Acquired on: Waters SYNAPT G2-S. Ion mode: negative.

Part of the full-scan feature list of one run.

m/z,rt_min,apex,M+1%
445.132,10.03,9.3e2,-
1063.775,10.03,8.2e2,-
794.563,10.03,6.9e2,-
740.371,10.03,5.3e2,-
961.490,10.03,4.0e2,-
322.212,10.03,3.6e2,-
351.220,10.05,2.3e3,-
610.334,10.05,1.8e3,30
901.502,10.05,1.1e3,-
778.547,10.05,9.8e2,-
849.474,10.05,7.8e2,76
873.482,10.05,7.8e2,-
952.519,10.05,6.3e2,-
775.514,10.05,6.1e2,-
1024.481,10.05,6.0e2,-
840.568,10.05,4.3e2,-
720.371,10.05,4.0e2,-
650.360,10.05,4.0e2,-
297.243,10.07,3.1e3,-
602.217,10.07,2.4e3,-
417.218,10.07,2.3e3,28
405.140,10.07,8.1e2,-
936.502,10.07,5.2e2,-
230.090,10.07,4.8e2,-
695.339,10.10,1.5e3,-
1062.770,10.10,1.1e3,-
955.589,10.10,6.6e2,-
718.530,10.10,6.1e2,-
363.219,10.10,5.9e2,-
939.508,10.10,3.8e2,-
740.268,10.11,2.2e3,-
925.485,10.11,8.3e2,-
963.503,10.11,8.0e2,-
806.570,10.11,3.8e2,-
606.303,10.13,1.3e3,41
952.533,10.13,5.6e2,-
526.292,10.15,2.7e3,-
409.235,10.15,2.0e3,-
535.198,10.15,2.0e3,-
780.479,10.15,1.7e3,-
849.435,10.15,1.1e3,-
632.319,10.15,4.9e2,-
725.384,10.16,3.0e3,36
546.279,10.16,1.5e3,-
820.572,10.16,7.4e2,-
851.445,10.16,5.1e2,-
786.526,10.18,1.5e3,-
568.357,10.18,7.1e2,-
840.450,10.18,5.9e2,-
711.359,10.18,5.0e2,-
481.255,10.20,2.9e3,-
532.299,10.20,1.9e3,-
557.319,10.20,1.8e3,-
610.264,10.20,1.7e3,-
868.505,10.20,1.3e3,-
834.524,10.20,1.3e3,-
584.355,10.20,1.3e3,-
900.557,10.20,1.2e3,-
774.504,10.20,1.2e3,-
849.446,10.20,8.1e2,-
429.248,10.20,6.9e2,-
696.342,10.20,5.7e2,-
537.319,10.20,4.6e2,-
536.299,10.20,4.4e2,-
738.383,10.20,4.3e2,-
1061.671,10.22,3.1e3,-
511.303,10.22,2.5e3,31
395.247,10.22,1.3e3,-
785.406,10.22,8.1e2,-
678.362,10.22,6.5e2,-
416.283,10.22,5.6e2,-
819.493,10.22,4.8e2,-
844.501,10.22,4.0e2,-
677.385,10.22,3.9e2,-
634.333,10.23,1.8e3,-
774.540,10.23,1.0e3,-
112.985,10.23,7.0e2,-
899.559,10.23,6.4e2,-
831.495,10.23,6.0e2,-
840.574,10.23,4.4e2,-
906.459,10.23,3.9e2,-
791.394,10.25,5.6e2,-
859.523,10.25,5.5e2,-
636.350,10.25,5.5e2,-
278.188,10.25,5.3e2,-
1110.771,10.25,4.5e2,-
768.396,10.25,3.8e2,-
924.499,10.28,1.7e3,-
297.242,10.28,1.4e3,-
778.548,10.28,9.6e2,-
741.380,10.28,9.5e2,-
676.381,10.28,8.2e2,-
815.526,10.28,7.9e2,-
736.368,10.28,4.7e2,-
776.398,10.28,4.0e2,-
924.495,10.30,1.8e3,-
648.350,10.30,1.5e3,48
967.533,10.30,1.0e3,63
872.463,10.30,9.0e2,-
775.542,10.30,8.7e2,-
1063.776,10.30,6.4e2,-
860.537,10.30,5.7e2,-
594.339,10.31,2.6e3,-
566.309,10.31,2.0e3,-
669.328,10.31,1.0e3,-
439.273,10.31,9.9e2,-
719.241,10.31,8.4e2,-
666.359,10.31,7.4e2,-
791.484,10.31,6.7e2,-
798.525,10.31,6.6e2,-
780.398,10.31,6.2e2,-
216.854,10.31,6.1e2,-
351.218,10.31,5.5e2,-
935.473,10.31,5.0e2,-
903.577,10.31,3.8e2,-
508.303,10.33,1.3e3,-
622.332,10.33,1.3e3,-
818.499,10.33,1.1e3,-
476.277,10.33,1.0e3,-
806.497,10.33,7.5e2,-
501.280,10.33,6.1e2,-
926.503,10.33,6.0e2,-
760.488,10.35,2.0e3,-
618.210,10.35,1.8e3,40
335.225,10.35,1.6e3,-
487.262,10.35,1.4e3,-
269.212,10.35,1.4e3,-
931.513,10.35,1.3e3,73
947.510,10.35,9.2e2,-
471.277,10.35,9.2e2,-
919.478,10.35,8.4e2,-
818.448,10.35,8.2e2,-
483.299,10.35,8.2e2,-
435.250,10.35,7.6e2,-
902.509,10.35,7.5e2,-
849.476,10.35,6.7e2,-
823.528,10.35,5.9e2,-
782.531,10.35,5.7e2,-
422.229,10.35,4.9e2,-
838.539,10.35,4.6e2,-
676.344,10.35,4.6e2,-
961.489,10.35,4.5e2,-
367.228,10.35,4.1e2,-
749.385,10.36,1.5e3,-
593.322,10.36,1.4e3,-
628.343,10.36,1.4e3,-
949.524,10.36,1.3e3,-
669.334,10.36,1.3e3,-
750.388,10.36,1.2e3,-
893.479,10.36,1.1e3,-
815.539,10.36,9.2e2,-
843.511,10.36,8.7e2,-
662.365,10.36,7.6e2,-
952.522,10.36,6.4e2,-
921.493,10.36,6.4e2,-
868.562,10.36,6.3e2,-
616.324,10.36,5.4e2,-
720.371,10.36,5.3e2,-
811.512,10.36,5.0e2,-
946.492,10.36,4.3e2,-
979.500,10.36,3.9e2,-
755.389,10.36,3.9e2,-
528.307,10.38,2.9e3,-
504.308,10.38,2.3e3,-
916.475,10.38,7.5e2,-
894.469,10.38,6.9e2,-
623.339,10.38,6.6e2,-
873.459,10.38,6.2e2,-
777.416,10.38,5.1e2,61
717.379,10.38,4.4e2,-
751.543,10.38,4.2e2,-
692.379,10.38,3.6e2,-
634.332,10.40,2.5e3,44
606.339,10.40,2.0e3,30
556.316,10.40,1.5e3,-
279.233,10.40,1.4e3,-
847.421,10.40,8.8e2,-
507.271,10.40,8.1e2,-
353.215,10.40,7.5e2,-
899.582,10.40,6.5e2,-
293.198,10.40,6.2e2,-
840.569,10.40,5.9e2,-
835.523,10.40,5.7e2,-
576.292,10.40,5.2e2,-
466.295,10.42,2.9e3,-
898.553,10.42,1.3e3,-
680.374,10.42,8.5e2,-
726.391,10.42,7.9e2,-
906.461,10.42,6.1e2,-
872.450,10.42,5.6e2,-
804.475,10.42,5.6e2,-
810.513,10.43,1.1e3,-
877.495,10.43,9.5e2,-
822.525,10.43,9.2e2,-
646.333,10.43,7.7e2,-
886.451,10.43,6.6e2,-
850.437,10.43,6.5e2,-
721.354,10.43,6.1e2,-
578.308,10.43,6.1e2,-
694.390,10.43,5.1e2,-
